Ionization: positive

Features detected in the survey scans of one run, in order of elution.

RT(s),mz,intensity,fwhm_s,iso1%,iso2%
405,426.356,5.7e3,4,-,-
405,239.966,5.3e3,25,-,-
406,167.013,8.4e3,31,-,-
406,590.424,1.3e4,4,32,7
406,604.405,5.9e3,4,40,-
406,494.322,1.7e4,5,23,-
406,128.019,6.2e3,31,-,-
407,110.008,1.1e4,31,-,-
408,546.399,1.2e4,4,32,-
408,264.640,5.5e3,3,-,-
408,536.370,2.8e4,4,-,-
408,394.269,8.1e3,3,-,-
408,534.390,7.2e3,3,24,-
408,677.338,7.1e3,3,31,-
408,512.308,6.8e3,4,32,-
408,485.234,5.4e3,3,-,-
408,287.661,6.2e3,3,-,-
409,502.372,7.5e3,4,29,-
409,507.329,6.1e3,3,-,-
409,644.375,6.3e3,4,-,-
409,533.386,8.9e3,9,-,-
409,463.301,6.4e3,5,-,-
410,142.977,1.9e4,31,-,-
410,419.275,7.4e3,5,28,-
410,313.272,7.3e3,7,21,-
410,360.363,2.0e4,3,24,-
410,375.249,6.6e3,8,22,-
410,523.230,5.3e3,5,-,-
411,474.293,2.3e4,3,-,-
411,245.635,2.0e4,3,25,-
411,452.530,1.1e4,2,-,-
411,447.215,1.0e4,3,21,-
411,279.096,1.0e4,5,-,-
411,574.387,9.1e3,3,31,-
412,428.584,2.9e4,3,7,-
412,450.356,2.1e4,3,25,-
412,496.376,7.6e3,3,-,-
412,533.388,8.5e3,12,-,-
412,324.289,7.6e3,3,20,-
412,496.371,7.5e3,3,-,-
412,346.268,6.4e3,3,-,-
412,494.357,8.1e3,2,-,-
413,480.308,6.3e3,4,-,-
413,504.305,3.0e4,3,22,-
413,260.638,2.7e4,4,32,-
413,520.274,1.4e4,3,23,-
413,477.229,1.0e4,3,-,-
414,330.247,5.3e3,4,-,-
414,282.164,1.1e4,3,-,-
415,546.353,5.3e4,3,23,5
415,281.662,3.9e4,3,27,-
415,104.107,3.7e4,3,5,-
415,490.329,1.1e4,4,25,-
415,608.323,9.5e3,3,35,-
415,524.607,8.5e3,2,-,-
415,184.072,7.9e3,2,-,-
416,312.364,9.2e3,3,-,-
416,627.533,6.4e3,32,-,-
417,400.379,1.2e4,3,25,-
417,399.769,8.7e3,28,-,-
417,625.390,6.5e3,18,-,-
417,184.002,6.3e3,4,-,-
417,413.273,5.6e3,4,-,-
417,125.085,7.6e3,24,-,-
417,185.115,6.6e3,30,-,-
417,217.104,6.2e3,17,-,-
418,478.328,1.5e4,4,25,-
418,115.963,8.4e3,63,-,-
419,343.287,6.7e3,16,-,-
419,225.911,1.0e4,30,-,-
419,413.267,5.8e3,5,-,-
420,508.338,6.6e3,3,-,-
420,285.241,1.5e4,3,19,-
420,387.205,7.3e3,2,-,-
420,628.382,6.0e3,4,31,-
420,480.403,1.6e4,4,28,-
420,441.186,9.2e3,3,25,-
420,425.426,6.4e3,2,-,-
421,338.342,8.8e3,2,-,-
421,151.035,7.5e3,16,-,-
421,808.578,3.2e4,2,45,-
421,780.547,1.6e4,2,40,-
421,572.370,1.5e4,3,-,-
421,448.288,1.2e4,2,-,-
421,806.564,7.8e3,2,-,-
421,768.584,6.0e3,2,36,-
421,811.599,5.4e3,4,39,-
421,566.276,2.5e4,3,32,8
421,550.386,1.3e4,3,27,-
421,520.775,1.3e4,2,-,-
421,588.255,7.8e3,3,-,-
421,583.267,7.6e3,3,25,-
421,302.615,6.4e3,4,31,-
421,279.612,5.7e3,3,-,-
422,538.243,3.5e4,3,27,37
422,269.643,3.1e4,4,26,-
422,518.254,1.9e4,4,-,-
422,493.808,1.4e4,3,77,-
422,760.929,1.2e4,3,75,-
422,512.283,1.1e4,3,72,-
422,529.252,9.0e3,3,50,-
422,459.218,5.9e3,3,-,-
422,963.635,5.3e4,2,46,12
422,461.264,4.8e4,3,20,-
422,310.309,4.7e4,3,20,-
422,504.533,3.5e4,3,-,-
422,464.534,2.7e4,2,-,-
422,483.999,2.4e4,1,-,-
422,985.607,1.8e4,3,56,25
422,261.650,1.5e4,4,-,-
422,500.244,1.3e4,4,-,-
422,252.649,7.6e3,2,36,-
422,940.530,6.4e3,2,51,-
422,958.535,6.2e3,2,-,-
422,273.166,1.9e4,3,-,-
422,421.270,1.2e4,3,23,-
422,290.138,9.6e3,4,-,-
422,530.255,6.4e3,2,-,-
422,781.950,8.7e3,3,36,-
423,500.799,6.8e3,3,-,-
423,514.332,2.8e4,3,68,-
423,531.308,1.6e4,3,57,-
423,541.294,1.1e4,3,50,-
423,370.368,7.0e3,4,22,-
423,491.794,5.3e3,3,46,-
423,627.470,4.2e4,2,28,5
423,526.176,3.4e4,2,-,-
423,282.673,2.9e4,3,27,-
423,184.073,1.8e4,4,-,-
423,530.376,1.5e4,3,-,-
423,273.674,1.3e4,3,17,-
423,528.908,1.2e4,2,-,-
423,529.012,9.2e3,2,-,-
423,533.306,8.7e3,2,38,-
423,794.989,6.3e3,3,90,-
423,839.517,6.1e3,3,101,-
423,177.955,5.3e3,6,-,-
424,805.026,2.0e4,2,91,-
424,294.188,1.5e4,3,44,-
424,808.027,1.2e4,3,71,11
424,311.162,1.0e4,3,38,-
424,303.193,9.4e3,4,37,-
424,809.024,6.7e3,3,19,-
424,375.213,6.4e3,3,66,-
424,546.774,3.0e4,3,-,-
424,552.329,1.9e4,3,45,-
424,535.356,1.7e4,2,95,-
424,323.638,1.6e4,4,33,-
424,554.333,1.2e4,3,63,-
424,291.646,8.4e3,3,-,-
424,283.661,7.8e3,2,-,-
424,546.896,6.1e3,2,-,-
424,290.663,3.6e4,3,-,-
424,646.276,1.8e4,4,45,21
424,291.169,1.1e4,3,-,-
424,626.302,9.5e3,4,-,-
424,512.417,6.1e3,3,29,-
424,442.387,6.0e3,3,25,-
424,630.301,5.4e3,4,-,-
425,631.326,2.6e4,4,23,-
425,625.312,1.7e4,4,-,-
425,592.346,1.2e4,4,36,21
425,614.335,9.4e3,3,29,-
425,600.401,7.7e3,3,35,-
425,332.628,7.2e3,4,32,-
425,315.650,7.0e3,4,45,-
425,468.389,6.4e3,3,28,-
426,355.281,5.5e3,4,38,-
426,429.318,6.8e3,3,25,-
427,339.288,7.4e3,9,29,-
427,142.979,1.1e4,9,-,-
427,214.917,9.2e3,8,14,-
427,385.290,6.1e3,3,-,-
427,143.995,6.1e3,2,-,-
427,125.987,5.6e4,8,-,-
427,225.911,8.5e3,9,-,-
427,475.280,6.2e3,7,28,-
428,441.298,9.2e3,3,-,-
428,297.241,5.3e3,4,19,-
428,530.321,3.1e4,3,21,-
428,273.646,1.4e4,3,27,-
428,367.320,1.1e4,4,25,-
428,490.331,1.2e4,3,24,-
428,503.242,7.6e3,3,-,-
429,425.266,5.3e4,3,22,-
429,403.285,2.7e4,3,23,-
429,311.256,1.9e4,3,18,-
429,221.120,9.7e3,2,34,-
429,344.261,9.5e3,4,-,-
429,294.673,4.0e4,3,31,-
429,550.624,1.9e4,2,-,-
429,413.221,1.4e4,3,22,-
429,184.112,1.4e4,3,23,-
429,329.268,1.1e4,3,19,-
429,634.337,8.7e3,3,36,-
429,351.251,5.8e3,3,-,-
429,237.222,1.2e4,3,-,-
429,167.012,5.6e3,8,-,-
430,488.357,2.1e4,6,-,-
430,450.310,6.3e3,1,24,-
431,507.272,5.5e3,2,-,-
432,341.178,5.6e4,2,17,-
432,325.202,9.8e3,3,-,-
432,347.194,6.0e3,3,-,-
433,285.221,2.0e4,3,23,-
433,359.151,1.6e4,3,21,-
433,267.210,5.6e3,3,-,-
433,808.578,4.8e4,5,37,-
433,780.550,2.5e4,5,40,-
433,867.538,1.3e4,4,40,12
433,798.538,6.0e3,5,-,-
433,893.557,6.0e3,5,46,-
433,754.535,5.3e3,6,33,71
433,282.638,1.6e4,4,41,-
433,806.562,1.1e4,5,39,-
433,300.289,7.9e3,3,18,-
433,751.391,1.3e4,3,43,17
433,502.260,1.1e4,4,20,-
433,478.326,8.5e3,14,-,-
433,463.255,7.9e3,5,-,-
433,567.271,7.6e3,5,-,-
433,388.392,7.3e3,3,29,-
433,254.154,5.5e3,3,-,-
433,313.326,5.4e3,4,-,-
434,467.828,5.8e4,2,-,-
434,445.269,3.8e4,3,21,9
434,448.318,2.8e4,3,-,-
434,312.327,2.7e4,3,21,-
434,488.538,2.7e4,3,-,-
434,969.592,2.6e4,3,48,25
434,484.250,1.8e4,4,-,-
434,392.291,1.6e4,3,23,-
434,477.314,1.5e4,3,49,-
434,450.331,1.5e4,3,-,-
434,931.649,1.3e4,2,47,22
434,263.237,1.0e4,3,18,-
434,429.779,9.7e3,3,50,-
434,261.646,9.5e3,4,30,-
434,265.166,9.3e3,3,30,-
434,534.302,8.9e3,4,42,-
434,469.116,8.9e3,2,-,-
434,506.294,8.6e3,3,-,-
434,282.143,7.6e3,3,-,-
434,471.832,7.0e3,2,-,-
434,953.618,6.8e3,3,58,-
434,244.654,6.7e3,4,-,-
434,423.286,6.4e3,4,-,-
434,987.569,6.3e3,2,49,64
434,975.607,5.7e3,3,49,-
434,522.249,2.9e4,4,26,43
434,337.273,1.5e4,3,23,-
434,491.327,7.1e3,3,-,-
434,283.137,6.1e3,3,-,-
434,259.170,6.0e3,3,-,-
434,926.547,5.4e3,3,-,-
434,245.224,5.5e3,2,-,-
435,530.358,6.1e4,3,21,-
435,379.283,1.8e4,3,24,-
435,274.673,1.2e4,3,29,-
435,733.401,1.2e4,3,44,-
436,401.264,1.2e4,3,22,-
436,209.119,6.8e3,3,26,-
436,273.663,6.5e3,3,-,-
436,282.635,1.6e4,9,-,-
436,564.262,1.3e4,9,-,-
436,445.120,9.8e3,3,37,-
436,482.420,5.6e4,3,25,-
436,485.112,3.7e4,3,36,21
436,548.296,3.2e4,12,22,-
436,341.305,1.9e4,11,23,-
436,104.106,1.6e4,4,-,-
437,496.340,6.0e3,4,22,-
437,317.181,1.6e4,3,20,-
437,335.151,9.0e3,3,19,-
438,317.177,1.7e4,3,19,-
438,197.173,1.6e4,59,-,-
438,538.385,5.4e3,3,32,-
439,751.410,1.3e4,2,42,10
439,265.650,7.6e3,3,31,-
439,515.337,6.1e3,4,-,-
439,514.326,2.7e4,3,-,-
439,492.572,6.9e3,3,-,-
439,340.392,9.7e3,3,-,-
440,374.258,1.1e4,3,40,-
440,393.230,5.4e3,3,-,-
440,263.237,6.3e4,3,16,-
440,337.274,6.2e4,3,20,-
440,377.265,6.1e4,3,16,-
440,197.121,4.9e4,3,22,-
440,245.227,3.1e4,3,-,-
440,355.285,2.8e4,3,25,4
440,378.267,1.2e4,3,-,-
440,319.195,9.3e3,3,22,-
440,189.132,7.6e3,3,35,-
440,423.258,6.7e3,3,37,-
440,534.387,6.3e3,3,27,-
440,206.105,6.0e3,3,31,-
440,456.226,5.8e3,3,28,-
440,439.236,3.1e4,3,25,-
440,536.408,1.5e4,3,-,-
440,650.437,9.2e3,4,34,-
441,427.290,8.5e3,2,-,-
442,344.261,1.3e4,4,19,-
442,326.305,1.1e4,4,25,-
443,371.765,5.9e3,34,-,-
443,229.139,5.7e3,7,-,-
443,217.104,7.4e3,17,-,-
444,493.319,1.9e4,3,-,-
444,143.959,6.8e3,26,-,-
444,361.234,1.5e4,19,-,-
444,261.130,7.2e3,7,-,-
444,185.115,6.0e3,30,-,-
445,735.415,2.9e4,3,41,10
445,496.339,1.5e4,3,20,-
445,184.985,8.7e3,19,-,-
445,493.340,2.5e4,1,-,-
446,514.326,1.6e4,4,-,-
446,494.355,7.9e3,2,20,-
446,538.385,2.1e4,3,25,-
447,560.370,7.7e3,3,28,-
448,351.218,3.0e4,3,33,15
448,435.181,9.2e3,4,26,-
448,717.411,7.8e3,3,45,-
448,536.408,6.4e3,4,-,-
448,259.170,6.3e3,3,-,-
448,247.167,5.5e3,5,-,-
448,389.178,5.4e3,3,-,-
448,518.360,3.3e4,3,24,7
448,329.577,2.1e4,2,-,-
448,293.224,1.7e4,3,24,-
448,383.166,1.1e4,3,24,-
448,754.533,6.7e3,5,36,-
448,269.227,6.3e3,3,-,-
448,832.576,5.9e3,3,-,-
448,115.054,5.6e3,3,-,-
448,128.062,5.4e3,3,-,-
449,480.345,2.2e4,4,21,-
449,305.248,2.2e4,3,20,-
449,562.421,8.6e3,4,32,-
449,665.464,7.0e3,38,-,-
450,679.416,6.7e3,3,40,-
450,343.287,1.8e4,17,-,-
450,142.984,5.5e3,5,-,-
450,321.212,1.3e4,3,-,-
450,151.034,7.0e3,2,-,-
450,241.883,6.9e3,2,-,-
451,428.334,6.6e3,29,23,-
451,256.263,2.0e4,4,17,-
451,229.142,6.3e3,3,-,-
451,149.082,5.3e3,19,-,-
452,381.299,6.8e3,3,-,-
452,370.276,6.3e3,9,-,-
452,378.296,6.2e3,7,21,-
452,352.177,2.4e4,2,21,35
452,311.151,2.1e4,2,22,38
452,255.232,1.2e4,3,-,-
452,334.205,9.8e3,2,-,-
452,318.228,8.0e3,3,32,-
452,293.178,7.0e3,2,-,-
453,219.210,2.6e4,3,17,-
453,735.673,2.0e4,3,-,-
453,742.777,1.1e4,1,-,-
454,455.181,3.4e4,3,23,-
454,368.199,3.4e4,2,42,-
454,714.737,3.0e4,2,12,-
454,473.416,2.7e4,2,-,-
454,377.185,2.0e4,3,43,-
454,325.138,1.1e4,2,17,-
454,753.361,1.1e4,2,39,-
454,378.184,9.0e3,2,51,-
454,529.254,8.2e3,2,31,-
454,360.211,8.1e3,2,59,-
454,721.218,2.7e4,1,-,-
454,159.076,2.2e4,3,-,-
454,804.400,1.3e4,3,38,-
454,703.446,5.7e3,3,-,-
454,484.438,1.6e4,3,28,-
455,510.453,1.7e4,3,31,-
455,757.378,7.0e3,3,37,-
455,563.272,6.1e3,4,45,-
455,221.154,5.7e4,3,13,-
455,733.381,3.9e4,2,40,-
455,235.169,3.4e4,3,18,-
455,259.170,3.3e4,2,18,-
455,327.217,2.9e4,3,30,14
455,717.682,2.5e4,2,-,-
455,669.417,1.8e4,4,36,-
455,766.572,1.8e4,3,28,-
455,832.579,1.8e4,3,38,-
455,207.137,1.8e4,3,14,-
455,184.073,1.4e4,58,-,-
455,627.534,1.4e4,27,41,-
455,605.550,1.4e4,32,40,-
455,245.227,9.9e3,3,-,-
455,203.180,9.8e3,3,-,-
455,128.062,8.5e3,3,-,-
455,223.170,8.5e3,3,-,-
455,577.520,8.5e3,23,36,-
455,115.053,8.4e3,3,-,-
455,177.163,7.4e3,3,-,-
